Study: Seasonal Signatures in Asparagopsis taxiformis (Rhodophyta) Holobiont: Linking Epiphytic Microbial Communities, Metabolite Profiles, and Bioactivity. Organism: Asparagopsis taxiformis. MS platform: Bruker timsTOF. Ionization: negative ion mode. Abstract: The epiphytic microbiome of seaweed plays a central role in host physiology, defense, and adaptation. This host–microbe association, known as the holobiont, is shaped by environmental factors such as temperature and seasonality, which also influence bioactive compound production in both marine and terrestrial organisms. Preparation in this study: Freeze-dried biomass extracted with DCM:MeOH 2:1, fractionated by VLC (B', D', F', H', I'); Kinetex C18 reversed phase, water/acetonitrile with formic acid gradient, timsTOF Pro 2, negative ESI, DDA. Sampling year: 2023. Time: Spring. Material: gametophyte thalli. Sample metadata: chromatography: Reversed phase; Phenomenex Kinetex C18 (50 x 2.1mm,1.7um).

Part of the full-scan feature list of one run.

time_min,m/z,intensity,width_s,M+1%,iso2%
9.91,468.252,2.3e3,7,-,-
9.91,528.270,1.8e3,7,-,-
9.91,619.105,1.7e3,7,-,-
9.91,652.287,1.6e3,7,-,-
9.91,118.918,1.2e3,12,-,-
9.94,536.295,4.1e3,13,-,-
9.94,589.471,3.6e3,7,-,-
9.94,365.266,3.3e3,50,-,-
9.94,345.016,3.0e3,13,-,-
9.94,448.245,2.7e3,7,-,-
9.97,305.004,4.2e3,13,-,-
9.97,560.279,2.1e3,13,-,-
9.97,656.300,1.7e3,7,-,-
9.97,456.270,1.6e3,9,-,-
9.97,703.302,1.6e3,9,-,-
9.97,806.508,1.5e3,71,-,-
9.97,476.339,1.4e3,11,-,-
10.00,507.370,5.4e3,7,-,-
10.00,365.343,2.2e3,7,-,-
10.00,720.321,2.2e3,23,-,-
10.00,491.374,1.5e3,14,-,-
10.03,715.419,5.4e3,10,44,-
10.06,411.276,3.7e3,8,-,-
10.06,505.390,2.6e3,14,-,-
10.06,406.289,1.9e3,84,-,-
10.12,441.264,4.0e3,53,-,-
10.14,626.272,3.0e3,14,-,-
10.14,445.368,2.5e3,17,-,-
10.14,702.305,1.8e3,13,-,-
10.14,381.375,1.5e3,19,-,-
10.14,345.282,1.5e3,19,-,-
10.17,683.391,3.0e3,7,-,-
10.17,807.419,1.5e3,11,-,-
10.20,771.443,5.3e3,20,45,102
10.20,503.375,2.7e3,25,-,-
10.20,489.360,2.5e3,11,-,-
10.20,809.418,2.1e3,16,-,-
10.23,685.409,4.2e3,14,46,-
10.23,595.385,2.3e3,40,-,-
10.23,442.266,1.5e3,23,-,-
10.23,745.430,1.4e3,11,-,-
10.26,328.287,5.0e3,11,-,-
10.26,734.312,3.0e3,8,-,-
10.26,335.296,3.0e3,9,-,-
10.26,755.568,2.9e3,9,-,-
10.26,909.277,1.5e3,8,-,-
10.30,465.308,2.4e3,93,-,-
10.30,236.106,1.7e3,131,-,-
10.33,392.316,4.3e3,20,-,-
10.33,270.208,2.9e3,11,-,-
10.33,853.570,2.6e3,7,-,-
10.33,747.447,2.5e3,14,-,-
10.39,331.288,5.1e3,45,-,-
10.39,489.260,1.8e3,9,-,-
10.39,652.589,1.8e3,35,-,-
10.42,695.393,5.1e3,11,47,-
10.42,697.655,4.0e3,15,55,-
10.45,478.355,2.7e3,9,-,-
10.45,839.588,1.8e3,15,-,-
10.48,496.401,5.2e3,6,-,-
10.48,825.574,1.9e3,16,-,-
10.48,641.307,1.7e3,13,-,-
10.48,363.186,1.7e3,82,-,-
10.48,698.595,1.4e3,18,-,-
10.51,818.310,4.2e3,35,-,-
10.51,391.022,4.2e3,15,-,-
10.51,476.277,4.0e3,15,-,-
10.51,496.283,3.6e3,15,-,-
10.51,678.279,3.1e3,16,-,-
10.51,555.268,2.7e3,109,-,-
10.51,491.375,2.0e3,16,-,-
10.51,556.269,1.8e3,52,-,-
10.51,129.056,1.5e3,18,-,-
10.51,714.340,1.4e3,9,-,-
10.54,679.278,2.5e3,65,-,-
10.54,743.415,1.8e3,14,-,-
10.57,832.325,5.3e3,33,36,-
10.57,507.370,1.8e3,9,-,-
10.60,479.375,4.7e3,9,-,-
10.60,397.369,3.7e3,7,-,-
10.60,421.150,1.5e3,40,-,-
10.63,713.406,4.8e3,9,-,-
10.63,351.204,3.7e3,124,-,-
10.63,876.486,3.2e3,10,-,-
10.63,725.404,3.1e3,9,-,-
10.63,662.328,3.0e3,9,-,-
10.63,615.365,2.8e3,40,-,-
10.63,460.343,2.7e3,9,-,-
10.63,819.314,1.9e3,29,-,-
10.63,616.287,1.6e3,7,-,-
10.63,716.425,1.6e3,9,-,-
10.63,237.099,1.3e3,37,-,-
10.63,739.320,1.3e3,11,-,-
10.63,632.293,1.1e3,7,-,-
10.69,734.311,4.1e3,33,46,-
10.69,614.360,3.3e3,46,-,-
10.69,732.442,1.4e3,20,-,-
10.69,531.374,1.4e3,35,-,-
10.72,161.101,4.8e3,54,-,-
10.72,409.313,4.7e3,9,-,-
10.72,701.405,3.8e3,11,45,-
10.72,403.326,3.5e3,99,30,-
10.72,665.537,2.9e3,66,51,-
10.72,550.386,2.6e3,64,-,-
10.75,732.295,4.2e3,9,-,-
10.75,726.262,3.6e3,9,-,-
10.75,687.507,2.8e3,9,-,-
10.75,750.305,2.3e3,16,-,-
10.75,597.455,2.2e3,13,-,-
10.75,418.344,1.4e3,48,-,-
10.78,182.989,3.9e3,153,-,-
10.78,505.389,3.6e3,9,-,-
10.78,491.374,2.8e3,11,-,-
10.78,687.423,1.6e3,22,-,-
10.78,258.844,1.5e3,9,-,-
10.81,655.398,5.3e3,11,-,-
10.81,144.965,1.8e3,93,-,-
10.84,196.844,3.3e3,9,-,-
10.84,769.549,1.9e3,19,-,-
10.84,755.424,1.7e3,24,-,-
10.84,365.219,1.3e3,29,-,-
10.88,372.305,3.1e3,8,-,-
10.88,154.948,2.9e3,33,-,-
10.88,746.347,2.4e3,13,-,-
10.88,502.419,1.5e3,9,-,-
10.91,621.438,5.2e3,7,-,-
10.91,172.958,5.0e3,27,-,-
10.91,725.405,4.2e3,13,-,-
10.91,732.332,2.2e3,20,-,-
10.91,334.727,1.8e3,39,-,-
10.91,769.429,1.8e3,7,-,-
10.94,665.491,2.0e3,92,-,-
10.97,321.000,4.2e3,11,-,-
10.97,555.311,3.8e3,72,-,-
10.97,539.328,3.5e3,45,-,-
10.97,848.507,3.5e3,17,53,-
10.97,759.442,3.2e3,22,-,-
10.97,815.590,3.1e3,42,54,-
10.97,719.451,2.9e3,30,96,-
10.97,239.061,2.6e3,17,-,-
10.97,582.360,2.5e3,57,-,-
10.97,772.447,2.3e3,26,-,-
10.97,774.462,2.2e3,18,-,-
10.97,737.405,2.2e3,11,-,-
10.97,867.530,2.2e3,16,-,-
10.97,889.344,2.1e3,20,-,-
10.97,674.115,1.9e3,9,-,-
11.00,723.499,5.0e3,36,48,35
11.00,801.574,3.9e3,37,56,-
11.00,537.394,3.9e3,25,43,44
11.00,755.529,3.7e3,30,56,50
11.00,121.030,3.7e3,20,-,-
11.00,769.332,3.7e3,11,-,-
11.00,288.779,3.5e3,35,-,-
11.00,221.068,3.5e3,65,-,-
11.00,647.307,3.3e3,34,-,-
11.00,853.367,3.2e3,22,45,60
11.00,357.321,3.2e3,31,-,-
11.00,719.064,3.2e3,13,-,-
11.00,719.506,3.1e3,14,82,-
11.00,174.078,3.0e3,23,-,-
11.00,657.336,3.0e3,34,55,-
11.00,443.142,2.8e3,54,-,-
11.00,760.622,2.8e3,66,-,-
11.00,705.185,2.6e3,11,106,-
11.00,611.470,2.6e3,15,-,-
11.00,669.532,2.6e3,20,-,-
11.00,446.243,2.5e3,31,-,-
11.00,383.175,2.5e3,85,-,-
11.00,705.927,2.4e3,9,-,-
11.00,701.436,2.0e3,19,-,-
11.00,809.419,1.9e3,31,-,-
11.00,851.367,1.9e3,18,-,-
11.00,891.343,1.9e3,11,-,-
11.00,735.432,1.8e3,27,-,-
11.00,797.557,1.7e3,20,-,-
11.00,659.382,1.5e3,22,-,-
11.03,509.262,5.0e3,120,-,-
11.03,757.430,4.9e3,19,50,-
11.03,525.312,4.7e3,70,38,-
11.03,549.384,4.6e3,76,-,-
11.03,461.364,4.3e3,13,-,-
11.03,655.515,4.3e3,20,-,-
11.03,328.286,4.0e3,13,-,-
11.03,719.488,3.9e3,13,67,-
11.03,553.312,3.9e3,26,-,-
11.03,501.416,3.8e3,55,-,-
11.03,737.471,3.8e3,40,66,45
11.03,834.490,3.6e3,13,-,-
11.03,718.962,3.6e3,13,-,-
11.03,765.557,3.6e3,21,52,-
11.03,515.282,3.5e3,32,-,-
11.03,299.045,3.5e3,65,-,-
11.03,719.676,3.5e3,13,77,-
11.03,718.761,3.4e3,13,-,-
11.03,719.717,3.2e3,13,67,-
11.03,718.897,3.1e3,9,-,-
11.03,705.650,3.1e3,11,69,-
11.03,705.052,3.0e3,11,-,-
11.03,718.697,3.0e3,15,-,-
11.03,704.671,3.0e3,8,96,-
11.03,719.778,3.0e3,16,82,-
11.03,611.385,2.9e3,40,54,-
11.03,103.004,2.9e3,27,-,-
11.03,127.002,2.9e3,70,-,-
11.03,705.106,2.8e3,13,-,-
11.03,720.555,2.8e3,18,-,-
11.03,704.838,2.8e3,11,95,-
11.03,718.859,2.8e3,13,-,-
11.03,718.794,2.7e3,15,-,-
11.03,705.018,2.7e3,13,-,-
11.03,561.440,2.7e3,56,-,-
11.03,704.736,2.6e3,13,-,-
11.03,704.979,2.6e3,13,-,-
11.03,704.704,2.6e3,13,-,-
11.03,705.719,2.5e3,11,-,-
11.03,141.017,2.5e3,52,-,-
11.03,704.901,2.5e3,14,67,-
11.03,719.949,2.5e3,15,75,-
11.03,718.834,2.5e3,9,-,-
11.03,733.434,2.4e3,41,-,-
11.03,704.801,2.4e3,13,119,-
11.03,719.916,2.4e3,14,-,-
11.03,754.658,2.4e3,23,-,-
11.03,705.745,2.3e3,11,-,-
11.03,618.283,2.0e3,13,-,-
11.03,517.282,2.0e3,18,-,-
11.03,779.573,2.0e3,24,-,-
11.03,773.635,1.9e3,34,-,-
11.03,787.440,1.9e3,19,-,-
11.03,481.304,1.9e3,114,-,-
11.03,669.606,1.9e3,22,-,-
11.03,720.159,1.9e3,9,-,-
11.03,696.616,1.9e3,20,-,-
11.03,738.627,1.8e3,12,-,-
11.03,825.574,1.7e3,11,-,-
11.03,821.546,1.6e3,31,-,-
11.06,695.393,5.2e3,19,-,-
11.06,728.640,4.4e3,23,-,-
11.06,682.634,4.4e3,24,41,-
11.06,710.266,4.1e3,13,-,-
11.06,741.434,3.9e3,27,-,-
11.06,664.492,3.6e3,100,-,-
11.06,759.620,3.4e3,59,-,-
11.06,719.215,3.2e3,17,167,-
11.06,719.115,3.1e3,11,-,-
11.06,719.709,2.9e3,16,-,-
11.06,845.638,2.8e3,32,67,-
11.06,704.938,2.6e3,13,-,-
11.06,708.652,2.5e3,24,-,-
11.06,580.306,2.4e3,7,-,-
11.06,718.663,2.4e3,13,130,-
11.06,705.763,2.3e3,11,-,-
11.06,678.604,2.3e3,36,-,-
11.06,719.982,2.2e3,11,-,-
11.06,705.889,2.2e3,11,-,-
11.06,724.611,2.2e3,21,-,-
11.06,585.361,2.1e3,70,-,-
11.06,706.011,2.1e3,9,-,-
11.06,742.655,2.0e3,22,-,-
11.06,171.103,1.9e3,55,-,-
11.06,129.056,1.8e3,30,-,-
11.06,511.261,1.6e3,30,-,-
11.06,799.557,1.6e3,18,-,-
11.06,695.548,1.6e3,13,-,-
11.09,773.456,4.9e3,22,-,-
11.09,417.341,4.4e3,83,-,-
11.09,677.383,3.4e3,7,-,-
11.09,485.272,3.3e3,26,-,-
11.09,657.461,2.8e3,22,-,-
11.09,735.529,2.8e3,58,64,-
11.09,631.290,2.7e3,126,-,-
11.09,332.729,2.3e3,45,-,-
11.09,311.118,2.1e3,103,-,-
11.09,702.307,1.8e3,15,-,-
11.09,714.341,1.8e3,9,-,-
11.09,747.546,1.8e3,35,-,-
11.09,801.452,1.7e3,14,-,-
11.13,451.453,3.8e3,43,-,-
11.13,393.375,2.5e3,12,-,-
11.13,744.628,1.8e3,23,-,-
11.13,411.170,1.8e3,81,-,-
11.13,554.315,1.6e3,9,-,-
11.15,737.441,4.0e3,6,-,-
11.15,633.288,3.0e3,115,-,-
11.15,367.163,2.5e3,56,-,-
11.15,199.171,1.9e3,73,-,-
11.15,421.150,1.9e3,39,-,-
11.15,707.408,1.8e3,7,-,-
11.17,242.791,3.0e3,6,-,-
11.20,419.152,3.9e3,32,-,-
11.20,100.934,1.7e3,35,-,-
11.20,615.364,1.6e3,8,-,-
11.22,343.021,3.7e3,6,-,-
11.22,609.454,3.0e3,7,-,-
11.24,621.439,1.7e3,4,-,-
11.29,483.326,4.3e3,6,-,-
11.29,302.988,2.5e3,11,-,-
11.29,473.295,2.3e3,5,-,-
11.29,481.333,1.8e3,5,-,-
11.29,254.987,1.7e3,7,-,-
11.31,411.349,4.0e3,9,-,-
11.31,294.181,1.0e3,8,-,-
11.33,483.349,3.2e3,7,-,-
11.38,678.361,5.0e3,13,37,-
11.38,692.378,1.9e3,10,-,-
11.38,666.304,1.6e3,13,-,-
11.40,671.428,3.7e3,8,-,-
11.40,529.464,2.4e3,25,-,-
11.40,687.507,1.7e3,7,-,-
11.43,476.277,3.5e3,14,36,-
11.43,496.283,3.4e3,13,-,-
11.43,391.022,2.6e3,13,-,-
11.43,680.319,1.9e3,10,-,-
11.43,372.305,1.8e3,5,-,-
11.45,405.038,2.1e3,10,-,-
11.47,332.297,1.6e3,6,-,-
11.49,430.162,2.2e3,6,-,-
11.49,491.375,1.5e3,5,-,-
11.49,505.391,1.4e3,5,-,-
11.51,709.408,1.9e3,7,-,-
11.53,437.321,2.7e3,6,-,-
11.53,461.364,1.7e3,6,-,-
11.53,725.442,1.7e3,11,-,-
11.55,720.298,2.1e3,7,-,-
11.56,314.894,2.4e3,15,-,-
11.58,512.241,2.1e3,22,-,-
11.58,411.349,2.0e3,6,-,-
11.60,154.948,4.3e3,26,-,-
11.62,234.921,2.5e3,15,-,-
11.64,156.944,1.9e3,12,-,-
11.66,174.954,2.0e3,12,-,-
11.66,290.904,1.6e3,8,-,-
11.68,376.857,4.9e3,11,-,-
11.68,374.862,2.7e3,10,-,-
11.68,316.890,2.7e3,14,-,-
11.68,100.968,2.2e3,16,-,-
11.68,320.882,2.1e3,6,-,-
11.68,121.030,1.6e3,17,-,-
11.68,381.015,1.4e3,6,-,-
11.68,165.020,1.1e3,11,-,-
11.69,240.909,4.5e3,14,-,-
11.69,318.886,4.1e3,9,-,-
11.69,378.853,4.1e3,10,-,-
11.69,239.912,3.1e3,15,-,-
11.69,134.895,2.8e3,24,-,-
11.69,298.880,1.8e3,10,-,-
11.69,380.848,1.5e3,4,-,-
11.71,178.946,5.1e3,13,-,-
11.71,176.950,4.0e3,17,-,-
11.71,180.941,2.6e3,13,-,-
11.71,158.939,1.8e3,14,-,-
11.71,336.852,1.8e3,9,-,-
11.73,525.212,1.6e3,9,-,-
11.73,276.876,1.6e3,11,-,-
11.75,136.878,1.8e3,15,-,-
11.75,156.956,1.3e3,9,-,-
11.80,134.973,2.4e3,79,-,-
11.80,138.876,1.8e3,20,-,-
11.83,286.892,4.6e3,22,-,-
11.83,180.927,2.6e3,19,-,-
11.83,119.947,1.8e3,12,-,-
11.83,368.838,1.4e3,9,-,-
11.85,354.860,2.2e3,16,-,-
11.85,248.896,1.8e3,14,-,-
11.85,410.824,1.3e3,5,-,-
11.87,246.899,5.4e3,17,-,-
11.87,288.889,1.6e3,16,-,-
11.91,116.973,2.0e3,27,-,-
11.93,498.821,1.7e3,16,-,-
11.95,120.949,2.2e3,16,-,-
11.97,392.857,4.3e3,20,-,-
12.00,458.829,2.8e3,53,-,-
12.00,596.787,1.7e3,39,-,-
12.00,450.832,1.2e3,12,-,-
12.02,428.854,1.4e3,9,-,-
12.04,350.871,5.2e3,49,-,-
12.04,328.889,1.8e3,25,-,-
12.04,474.849,1.6e3,40,-,-
12.06,608.792,1.2e3,9,-,-
12.08,726.751,2.4e3,26,-,-
12.08,428.857,2.3e3,30,-,-
12.08,573.810,1.7e3,24,-,-
12.08,648.770,1.6e3,19,-,-
12.08,668.770,1.5e3,32,-,-
12.08,779.731,1.5e3,17,-,-
12.08,145.971,1.5e3,30,-,-
12.08,240.872,1.4e3,7,-,-
12.08,418.851,1.2e3,7,-,-
12.11,559.817,4.5e3,27,-,-
12.11,620.787,3.7e3,25,-,-
12.11,140.978,3.6e3,48,-,-
12.11,930.692,3.0e3,26,-,-
12.11,562.801,2.6e3,38,-,-
12.11,738.760,2.6e3,25,-,-
12.11,160.950,2.3e3,46,-,-
12.11,470.841,1.9e3,55,-,-
12.11,652.791,1.9e3,31,-,-
12.11,414.866,1.8e3,16,-,-
12.11,791.742,1.8e3,15,-,-
